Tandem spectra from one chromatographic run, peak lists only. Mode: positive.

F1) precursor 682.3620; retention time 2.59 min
682.362 ... 9999
659.286 ... 6220
637.304 ... 2064
581.242 ... 1033
525.177 ... 264
680.187 ... 77

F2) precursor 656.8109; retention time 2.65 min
581.241 ... 9999
637.304 ... 5004
525.178 ... 4013
639.310 ... 2380
393.085 ... 1234
337.023 ... 1067
469.116 ... 788
583.247 ... 731
640.312 ... 544
582.244 ... 298
638.306 ... 253
654.330 ... 198
527.183 ... 178
584.250 ... 173
239.046 ... 112

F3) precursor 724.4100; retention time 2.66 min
724.408 ... 9999
675.258 ... 3015
88.113 ... 2241
581.241 ... 754
637.304 ... 634
639.310 ... 547
659.285 ... 515
583.245 ... 275
525.178 ... 205
640.312 ... 156
582.250 ... 117
638.307 ... 83
527.184 ... 80
660.283 ... 64
656.335 ... 54
722.083 ... 53

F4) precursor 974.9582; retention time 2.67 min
637.303 ... 9999
724.408 ... 9955
659.285 ... 6547
638.306 ... 2152
654.328 ... 1844
581.240 ... 1278
675.259 ... 1225
639.310 ... 1012
660.288 ... 932
655.329 ... 535
974.960 ... 426
640.311 ... 399
582.243 ... 274
656.334 ... 229
583.243 ... 166
525.177 ... 166
657.337 ... 162
641.309 ... 129

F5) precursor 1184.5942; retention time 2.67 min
531.274 ... 9999
1184.597 ... 4365
637.303 ... 1745
548.300 ... 1081
659.284 ... 1052
654.330 ... 399
397.200 ... 396
638.307 ... 347
974.959 ... 266
724.407 ... 210
411.179 ... 207
581.240 ... 193
119.085 ... 192
975.461 ... 170
660.286 ... 158
307.117 ... 147
639.306 ... 106

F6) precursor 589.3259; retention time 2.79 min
531.275 ... 9999
589.329 ... 3669
576.332 ... 3664
59.063 ... 2783
263.128 ... 1299
397.200 ... 1103
119.086 ... 868
411.181 ... 608
133.065 ... 419
307.117 ... 337
243.100 ... 195
235.148 ... 170
452.395 ... 134
279.121 ... 104
135.081 ... 102

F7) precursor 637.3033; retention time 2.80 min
637.306 ... 9999
581.243 ... 4502
525.180 ... 1205
299.258 ... 405
393.086 ... 383
317.268 ... 375
337.024 ... 345
531.274 ... 301
281.247 ... 256
579.499 ... 243
469.118 ... 195
589.326 ... 191
597.508 ... 179
576.331 ... 138
263.237 ... 137
614.532 ... 122
561.486 ... 101
245.226 ... 71
635.275 ... 55

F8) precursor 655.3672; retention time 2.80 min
638.308 ... 9999
582.247 ... 3269
637.306 ... 1030
581.243 ... 1028
526.184 ... 599
525.180 ... 373
337.024 ... 144
393.086 ... 143

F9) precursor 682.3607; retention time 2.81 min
682.363 ... 9999
638.309 ... 3762
582.246 ... 2524
637.304 ... 1734
581.242 ... 1193
526.183 ... 604
655.331 ... 479
525.180 ... 364
337.024 ... 131
393.085 ... 125
394.089 ... 84
470.120 ... 75
469.118 ... 74
680.176 ... 51

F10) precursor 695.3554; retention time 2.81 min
695.359 ... 9999
682.364 ... 8710
637.306 ... 1820
59.063 ... 1432
581.241 ... 1236
638.307 ... 753
582.246 ... 415
525.184 ... 276
635.452 ... 178
655.330 ... 106

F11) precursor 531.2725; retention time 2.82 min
119.084 ... 9999
531.272 ... 7372
133.063 ... 1698
263.125 ... 983
397.199 ... 656
411.178 ... 491
307.114 ... 332
235.147 ... 264
135.079 ... 217
117.069 ... 213
243.100 ... 202
115.052 ... 155
129.054 ... 115
261.113 ... 104

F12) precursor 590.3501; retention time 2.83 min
553.255 ... 9999
531.274 ... 4394
59.062 ... 1965
575.474 ... 492
397.195 ... 472
419.182 ... 468
263.128 ... 358
411.181 ... 338
119.085 ... 338
557.458 ... 307
307.117 ... 185
551.484 ... 182
60.064 ... 155
279.131 ... 134
575.421 ... 128
433.149 ... 127
575.319 ... 119
243.100 ... 116
133.064 ... 105

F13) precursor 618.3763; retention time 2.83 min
553.254 ... 9999
531.271 ... 5058
590.330 ... 3103
618.377 ... 2131
88.112 ... 2026
397.200 ... 479
575.456 ... 407
419.180 ... 385
263.127 ... 363
411.180 ... 358
557.464 ... 311
590.486 ... 222
532.274 ... 158
307.112 ... 127
338.234 ... 126
337.235 ... 126
88.075 ... 120
119.083 ... 117
576.326 ... 110
531.435 ... 105
133.062 ... 102

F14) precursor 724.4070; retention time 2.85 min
659.287 ... 9999
724.409 ... 4052
619.489 ... 1743
88.112 ... 1056
642.566 ... 504
553.254 ... 192
635.458 ... 155

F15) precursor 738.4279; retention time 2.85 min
659.287 ... 9999
724.406 ... 9276
619.488 ... 1584
738.423 ... 1442
642.565 ... 480
102.127 ... 399
553.253 ... 250
635.451 ... 203
700.326 ... 121
531.268 ... 119

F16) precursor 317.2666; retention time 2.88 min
282.277 ... 9999
265.249 ... 2512
247.238 ... 2103
153.125 ... 2037
156.134 ... 771
135.116 ... 718
123.118 ... 685
155.102 ... 512
139.109 ... 485

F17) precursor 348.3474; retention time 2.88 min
282.276 ... 9999
313.273 ... 3261
247.248 ... 2208
331.286 ... 1970
239.237 ... 1116
71.087 ... 1064
331.266 ... 985
57.071 ... 954
265.253 ... 587
257.249 ... 579
55.055 ... 535
137.130 ... 422
135.113 ... 419
123.119 ... 400

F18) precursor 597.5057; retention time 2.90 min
510.389 ... 9999
508.373 ... 4665
282.279 ... 1830
184.073 ... 1817
562.488 ... 1537
59.062 ... 1474
299.256 ... 1462
313.272 ... 1210
317.270 ... 701
331.290 ... 608
391.282 ... 601
149.023 ... 553
281.247 ... 550
544.483 ... 547
579.500 ... 469
319.284 ... 440
580.502 ... 364
561.483 ... 320
534.454 ... 294
579.433 ... 287
191.068 ... 275
279.155 ... 272

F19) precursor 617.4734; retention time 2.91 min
617.473 ... 9999
610.432 ... 5864
417.371 ... 5327
597.448 ... 4409
597.310 ... 2167
510.388 ... 2121
151.075 ... 1828
557.382 ... 1549
562.490 ... 829
482.372 ... 747
508.373 ... 731
337.234 ... 671
593.477 ... 518
579.495 ... 517
441.373 ... 461
575.467 ... 454
593.400 ... 349
299.258 ... 276
610.517 ... 257
339.252 ... 236
317.268 ... 217
295.228 ... 193

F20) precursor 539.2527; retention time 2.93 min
383.329 ... 9999
159.079 ... 6454
539.252 ... 6259
184.072 ... 2407
175.014 ... 1310
483.195 ... 975
131.050 ... 872
185.075 ... 859
231.077 ... 856
131.085 ... 723
253.123 ... 570
144.056 ... 430
117.068 ... 418
107.052 ... 412
521.378 ... 390
141.069 ... 385
129.066 ... 323
124.998 ... 267
157.098 ... 257
147.075 ... 248
320.146 ... 244
522.432 ... 234

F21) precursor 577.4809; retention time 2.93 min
532.276 ... 9999
119.085 ... 4360
539.388 ... 2219
539.255 ... 2140
383.330 ... 1731
120.088 ... 1572
133.064 ... 1030
398.202 ... 886
263.126 ... 744
159.079 ... 731
531.273 ... 702
577.477 ... 597
412.184 ... 482
264.130 ... 481
184.073 ... 460
397.198 ... 450
559.475 ... 410
134.068 ... 363
483.194 ... 300
307.116 ... 226
308.121 ... 220
231.077 ... 210

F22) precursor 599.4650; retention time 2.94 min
532.274 ... 9999
599.462 ... 4172
577.336 ... 3728
539.389 ... 1243
539.252 ... 1017
531.271 ... 751
398.202 ... 649
263.126 ... 611
577.478 ... 597
383.331 ... 569
264.129 ... 388
559.471 ... 371
397.198 ... 366
412.182 ... 344
133.064 ... 261
307.116 ... 234
119.084 ... 214
411.172 ... 213
308.117 ... 211
577.406 ... 158
235.145 ... 154
120.086 ... 130

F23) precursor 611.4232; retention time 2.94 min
599.462 ... 9999
532.276 ... 7665
577.334 ... 4226
611.431 ... 3186
418.376 ... 2575
151.075 ... 1835
539.388 ... 1404
539.253 ... 1020
558.385 ... 859
599.317 ... 686
398.204 ... 675
152.078 ... 601
531.271 ... 601
383.331 ... 540
417.372 ... 465
577.484 ... 439
412.178 ... 413
559.466 ... 394
483.378 ... 378
263.129 ... 334
264.130 ... 324
397.200 ... 310

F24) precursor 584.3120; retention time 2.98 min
538.386 ... 9999
584.312 ... 3552
539.254 ... 3315
159.080 ... 1445
184.073 ... 1235
520.377 ... 764
483.193 ... 392
521.419 ... 291
231.078 ... 239
175.014 ... 187
253.122 ... 146
131.086 ... 122
503.404 ... 109

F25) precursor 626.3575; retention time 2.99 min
538.386 ... 9999
626.358 ... 9765
584.312 ... 9447
539.254 ... 8510
609.397 ... 2018
433.367 ... 1924
159.080 ... 1572
88.113 ... 1525
483.192 ... 1032
520.371 ... 718
167.069 ... 577
584.495 ... 430
584.465 ... 429
253.122 ... 396
291.135 ... 338
231.077 ... 332
175.015 ... 322
584.199 ... 276
584.434 ... 245
567.452 ... 230
521.410 ... 209
549.464 ... 202

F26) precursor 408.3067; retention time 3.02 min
149.023 ... 9999
250.177 ... 7074
408.309 ... 4116
236.162 ... 2607
266.173 ... 2563
391.284 ... 1955
167.033 ... 1774
406.293 ... 1101
195.120 ... 1052
391.341 ... 949
362.304 ... 941
206.152 ... 699
150.088 ... 678
192.135 ... 634
178.120 ... 601
191.070 ... 571
209.079 ... 555
279.159 ... 543
220.166 ... 536
164.105 ... 529
248.160 ... 465
221.175 ... 461

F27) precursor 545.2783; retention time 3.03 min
435.169 ... 9999
229.003 ... 4189
545.277 ... 3420
250.177 ... 3325
408.308 ... 2741
183.040 ... 2230
149.022 ... 1774
236.161 ... 1664
266.171 ... 1193
391.281 ... 1188
379.105 ... 1157
165.030 ... 779
406.292 ... 740
362.305 ... 651
167.034 ... 523
195.124 ... 460
209.078 ... 405
178.120 ... 357
191.068 ... 348
391.342 ... 345
220.165 ... 341
408.363 ... 339

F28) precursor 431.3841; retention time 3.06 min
149.023 ... 9999
431.387 ... 2037
167.034 ... 1021
228.189 ... 577
131.084 ... 541
173.129 ... 388
244.192 ... 338
279.160 ... 329
391.289 ... 311
191.073 ... 245
226.181 ... 237
167.050 ... 229
121.027 ... 173
173.142 ... 155
149.137 ... 144
149.044 ... 144
59.067 ... 121
95.084 ... 115
163.146 ... 101

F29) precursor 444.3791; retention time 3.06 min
59.062 ... 9999
149.022 ... 4265
391.273 ... 1540
444.377 ... 1462
209.078 ... 1218
167.032 ... 1194
228.193 ... 976
436.337 ... 955
431.391 ... 773
191.068 ... 749
279.158 ... 716
173.131 ... 572
431.347 ... 458
191.082 ... 458
431.374 ... 445
226.180 ... 398
430.000 ... 366
391.290 ... 343
244.193 ... 310
436.364 ... 277
427.398 ... 274
401.337 ... 265

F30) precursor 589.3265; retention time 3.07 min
531.273 ... 9999
553.253 ... 5600
589.324 ... 2937
59.062 ... 2871
576.327 ... 2602
263.127 ... 1155
397.199 ... 1105
119.085 ... 682
411.178 ... 652
133.064 ... 428
307.115 ... 339
431.384 ... 181
576.460 ... 159
237.165 ... 131
510.389 ... 130
235.146 ... 128
444.376 ... 118
243.101 ... 116
419.181 ... 102

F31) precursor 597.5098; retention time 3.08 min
531.271 ... 9999
553.253 ... 4963
589.326 ... 4206
576.330 ... 2381
263.128 ... 946
397.201 ... 907
411.178 ... 649
562.479 ... 508
219.172 ... 438
576.463 ... 416
510.369 ... 326
307.120 ... 297
235.148 ... 279
561.480 ... 234
597.518 ... 222
537.292 ... 220
589.443 ... 209
165.089 ... 206
589.479 ... 200
279.119 ... 182
589.255 ... 180
419.190 ... 169

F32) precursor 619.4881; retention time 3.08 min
619.488 ... 9999
531.270 ... 2231
553.252 ... 1079
339.247 ... 1022
597.445 ... 810
589.324 ... 725
576.331 ... 545
562.491 ... 149
397.204 ... 138
219.173 ... 135
411.180 ... 129
597.302 ... 110
337.232 ... 102
263.126 ... 94
579.493 ... 87
307.116 ... 70
589.421 ... 69
597.394 ... 66
510.383 ... 64
597.522 ... 64
419.189 ... 53
338.239 ... 51

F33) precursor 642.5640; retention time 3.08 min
619.488 ... 9999
531.270 ... 1326
339.250 ... 1180
553.255 ... 620
642.561 ... 540
589.328 ... 498
618.476 ... 468
597.443 ... 460
576.330 ... 392
618.374 ... 219
619.376 ... 191
397.199 ... 137
317.271 ... 132
299.258 ... 109
281.245 ... 102

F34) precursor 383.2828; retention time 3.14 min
341.235 ... 9999
329.240 ... 8896
381.297 ... 5727
359.250 ... 4250
327.291 ... 2683
253.254 ... 1665
323.218 ... 1333
329.178 ... 475
345.299 ... 324
137.134 ... 204
381.343 ... 170

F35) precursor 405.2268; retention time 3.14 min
341.236 ... 9999
383.331 ... 7895
329.241 ... 6279
359.247 ... 5048
381.293 ... 3388
327.288 ... 2549
383.262 ... 1805
401.309 ... 1526
401.258 ... 1285
381.315 ... 1174
323.228 ... 1009
383.281 ... 852
329.266 ... 582
381.340 ... 470
373.259 ... 465
345.290 ... 447
284.316 ... 406
135.116 ... 373
381.251 ... 313
345.247 ... 298
345.222 ... 287
323.246 ... 144

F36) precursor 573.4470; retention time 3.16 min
573.449 ... 9999
341.236 ... 8422
413.265 ... 5053
359.247 ... 4836
383.282 ... 3093
443.338 ... 2352
401.293 ... 2280
383.247 ... 1420
329.241 ... 1090
443.266 ... 1033
383.326 ... 899
327.217 ... 745
443.301 ... 741
345.232 ... 731
401.253 ... 527
323.222 ... 514
381.297 ... 452
441.321 ... 384
387.281 ... 360
301.138 ... 350
405.377 ... 300
413.320 ... 288

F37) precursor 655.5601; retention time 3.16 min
573.446 ... 9999
638.309 ... 2649
341.236 ... 2563
383.283 ... 2025
413.265 ... 1721
443.335 ... 1659
359.247 ... 1351
401.296 ... 1116
655.564 ... 965
582.242 ... 699
383.249 ... 540
443.299 ... 511
59.062 ... 475
526.180 ... 372
443.265 ... 366
555.429 ... 364
329.239 ... 320
573.375 ... 300
381.294 ... 262
387.274 ... 261
295.222 ... 259
441.324 ... 252

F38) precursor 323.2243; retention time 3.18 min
323.221 ... 9999
56.971 ... 8398
71.958 ... 4719
73.051 ... 3169

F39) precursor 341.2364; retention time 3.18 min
327.287 ... 9999
341.236 ... 7939
302.301 ... 1832
327.238 ... 1482
327.075 ... 1271
152.058 ... 577
168.055 ... 303

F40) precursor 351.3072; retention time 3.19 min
351.307 ... 9999
327.289 ... 1705
341.236 ... 1593
327.080 ... 555
341.093 ... 436
327.208 ... 221
99.065 ... 170
341.170 ... 120
302.306 ... 113
169.063 ... 85
168.055 ... 84
233.031 ... 75
137.133 ... 57

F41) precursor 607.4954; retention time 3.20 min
599.461 ... 9999
327.289 ... 4060
345.299 ... 2314
220.176 ... 1606
351.309 ... 1473
219.174 ... 1348
599.405 ... 868
221.179 ... 617
253.251 ... 463
359.250 ... 456
341.231 ... 456
607.499 ... 417
546.492 ... 401
250.175 ... 373
362.326 ... 329
582.374 ... 240
266.171 ... 235
408.304 ... 230
149.020 ... 215
564.521 ... 207
236.163 ... 202
401.294 ... 160

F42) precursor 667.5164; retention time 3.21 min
667.516 ... 9999
599.463 ... 9647
607.495 ... 4057
341.236 ... 3293
327.288 ... 3064
638.429 ... 2790
359.246 ... 2198
345.299 ... 1437
327.219 ... 1068
345.231 ... 1014
599.402 ... 992
351.309 ... 779
401.294 ... 679
219.175 ... 627
220.175 ... 613
383.281 ... 498
323.225 ... 497
607.413 ... 398
593.371 ... 310
383.247 ... 306
625.503 ... 278
253.254 ... 276

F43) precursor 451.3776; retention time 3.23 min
369.285 ... 9999
451.374 ... 6752
421.364 ... 5302
347.260 ... 739
421.269 ... 610
419.900 ... 609
347.285 ... 554

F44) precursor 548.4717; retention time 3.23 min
119.085 ... 9999
451.372 ... 9174
369.288 ... 9018
421.362 ... 3012
531.266 ... 2201
133.063 ... 1429
421.337 ... 994
513.460 ... 988
251.195 ... 922
421.229 ... 795
531.295 ... 670
531.447 ... 670
189.160 ... 666
279.221 ... 648
263.181 ... 629
278.049 ... 485
151.073 ... 476
125.109 ... 434
123.078 ... 430
111.046 ... 408
369.324 ... 372
157.095 ... 364

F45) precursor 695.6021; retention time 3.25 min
602.352 ... 9999
351.307 ... 3801
597.398 ... 2436
219.173 ... 1916
602.477 ... 1304
695.597 ... 871
384.186 ... 373
166.021 ... 212
580.369 ... 182
635.449 ... 169

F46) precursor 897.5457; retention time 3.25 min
602.353 ... 9999
351.307 ... 7841
553.254 ... 4001
597.400 ... 2265
695.601 ... 1999
602.474 ... 1299
219.173 ... 945
897.552 ... 876
695.354 ... 432
635.449 ... 378
384.185 ... 296
695.379 ... 268
350.305 ... 243
695.475 ... 222
580.364 ... 204
695.442 ... 198
695.497 ... 172
553.413 ... 146
695.541 ... 132
411.362 ... 123
184.071 ... 114

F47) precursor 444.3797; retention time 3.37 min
59.063 ... 9999
356.292 ... 8754
444.378 ... 4794
334.310 ... 2654
317.280 ... 2109
342.238 ... 1380
360.263 ... 506
360.247 ... 483
384.246 ... 406
341.233 ... 394
399.254 ... 379
359.249 ... 314
399.335 ... 284
299.257 ... 256
221.132 ... 247
334.278 ... 227
226.211 ... 223
328.227 ... 193
244.200 ... 185
368.181 ... 182
235.202 ... 182
355.150 ... 179

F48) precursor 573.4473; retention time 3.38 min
573.447 ... 9999
444.378 ... 4089
356.290 ... 3574
334.310 ... 1539
317.283 ... 1116
360.246 ... 981
342.236 ... 711
555.435 ... 647
444.347 ... 607
444.307 ... 463
341.242 ... 363
295.221 ... 362
399.250 ... 347
444.280 ... 309
299.282 ... 285
356.317 ... 276
299.256 ... 253
384.285 ... 251
293.213 ... 251
459.347 ... 226
163.162 ... 204
205.195 ... 183

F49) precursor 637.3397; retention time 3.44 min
425.323 ... 9999
367.281 ... 4978
581.277 ... 559
353.185 ... 558
165.029 ... 160

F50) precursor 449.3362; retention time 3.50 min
413.264 ... 9999
59.063 ... 7026
149.023 ... 6616
391.282 ... 4704
436.340 ... 3564
167.035 ... 1817
279.159 ... 1521
449.335 ... 1076
301.144 ... 1070
209.079 ... 940
284.293 ... 735
385.334 ... 537
191.068 ... 482
436.378 ... 244
173.137 ... 166
219.055 ... 160
414.402 ... 147
284.228 ... 136
195.117 ... 126
417.440 ... 110
391.184 ... 107

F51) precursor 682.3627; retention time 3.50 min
413.267 ... 9999
391.285 ... 5322
682.361 ... 5234
436.344 ... 3784
149.022 ... 2307
637.337 ... 1588
279.157 ... 1299
449.337 ... 1182
167.035 ... 820
191.068 ... 718
284.294 ... 651
492.398 ... 636
209.082 ... 610
301.144 ... 590
581.276 ... 518
637.300 ... 452
413.306 ... 437
475.306 ... 390
449.349 ... 380
363.173 ... 341
133.063 ... 330
284.234 ... 302

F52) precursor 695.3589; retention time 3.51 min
413.266 ... 9999
682.366 ... 7695
695.362 ... 5414
391.285 ... 5004
436.341 ... 3164
637.343 ... 3147
59.063 ... 1911
449.339 ... 1584
682.552 ... 1211
301.139 ... 1059
279.156 ... 925
149.022 ... 771
284.296 ... 726
581.288 ... 719
363.169 ... 685
385.331 ... 650
682.486 ... 649
475.289 ... 614
279.100 ... 553
419.244 ... 543
191.074 ... 526
492.394 ... 499

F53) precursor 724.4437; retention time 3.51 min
695.360 ... 9999
413.267 ... 8632
682.361 ... 7631
724.440 ... 6957
391.285 ... 3903
637.338 ... 3623
436.342 ... 3152
682.400 ... 2695
88.113 ... 983
449.342 ... 964
475.304 ... 818
284.296 ... 809
301.148 ... 784
385.332 ... 772
353.186 ... 739
637.304 ... 722
149.021 ... 692
682.438 ... 607
167.033 ... 521
413.307 ... 509
492.383 ... 476
449.362 ... 455

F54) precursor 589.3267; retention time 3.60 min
531.272 ... 9999
576.329 ... 4821
589.324 ... 2893
576.484 ... 1843
397.201 ... 1675
59.062 ... 1626
459.342 ... 1249
559.468 ... 892
355.244 ... 507
307.117 ... 378
541.460 ... 352
263.126 ... 344
243.102 ... 269
133.064 ... 251
531.375 ... 217
411.177 ... 211
235.145 ... 208
531.422 ... 204
279.232 ... 200
237.160 ... 190
327.245 ... 188
576.405 ... 170

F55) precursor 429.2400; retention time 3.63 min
341.304 ... 9999
359.314 ... 5673
310.309 ... 2428
267.270 ... 1788
429.239 ... 1417
249.256 ... 597
285.277 ... 584
376.341 ... 485
327.323 ... 433
334.312 ... 297
384.335 ... 276
334.239 ... 272
165.090 ... 263
345.338 ... 242
275.274 ... 230
293.284 ... 214
359.195 ... 202
342.097 ... 182
376.318 ... 160
316.318 ... 156
317.293 ... 133
303.294 ... 130

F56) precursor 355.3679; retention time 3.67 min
332.290 ... 9999
332.324 ... 3615
149.021 ... 3469
59.064 ... 2082
313.327 ... 1404
355.373 ... 1121
149.060 ... 807
313.207 ... 702
332.221 ... 361
205.094 ... 284
60.087 ... 154

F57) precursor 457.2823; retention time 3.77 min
391.283 ... 9999
436.341 ... 9794
149.023 ... 5825
279.159 ... 1589
457.284 ... 1359
167.033 ... 1343
191.071 ... 699
341.237 ... 617
209.080 ... 584
401.226 ... 510
359.247 ... 359
397.288 ... 345
415.304 ... 319
345.159 ... 241
289.096 ... 218
419.377 ... 150
261.149 ... 129
373.259 ... 128
173.041 ... 120
303.175 ... 104
397.269 ... 103
355.246 ... 100

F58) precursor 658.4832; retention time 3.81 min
658.486 ... 9999
177.090 ... 3513
459.258 ... 457
133.064 ... 279
598.417 ... 240
641.419 ... 86
133.084 ... 68

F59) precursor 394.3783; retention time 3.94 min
381.297 ... 9999
310.309 ... 5078
59.062 ... 4069
381.381 ... 2551
279.092 ... 780
151.028 ... 745
150.025 ... 691
394.380 ... 579
336.327 ... 576
219.057 ... 456
149.023 ... 451
293.180 ... 372
237.063 ... 264
152.031 ... 244
319.296 ... 243
377.325 ... 239
310.169 ... 228
277.101 ... 210
381.194 ... 209
195.119 ... 186
381.220 ... 177
279.152 ... 173

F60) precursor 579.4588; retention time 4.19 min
430.387 ... 9999
579.458 ... 5790
297.278 ... 1664
174.149 ... 1306
562.489 ... 767
430.243 ... 424
156.138 ... 343
561.488 ... 291
544.476 ... 199
543.468 ... 126
429.018 ... 112
412.376 ... 108

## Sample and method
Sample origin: Homo sapiens
Material: plasma
Data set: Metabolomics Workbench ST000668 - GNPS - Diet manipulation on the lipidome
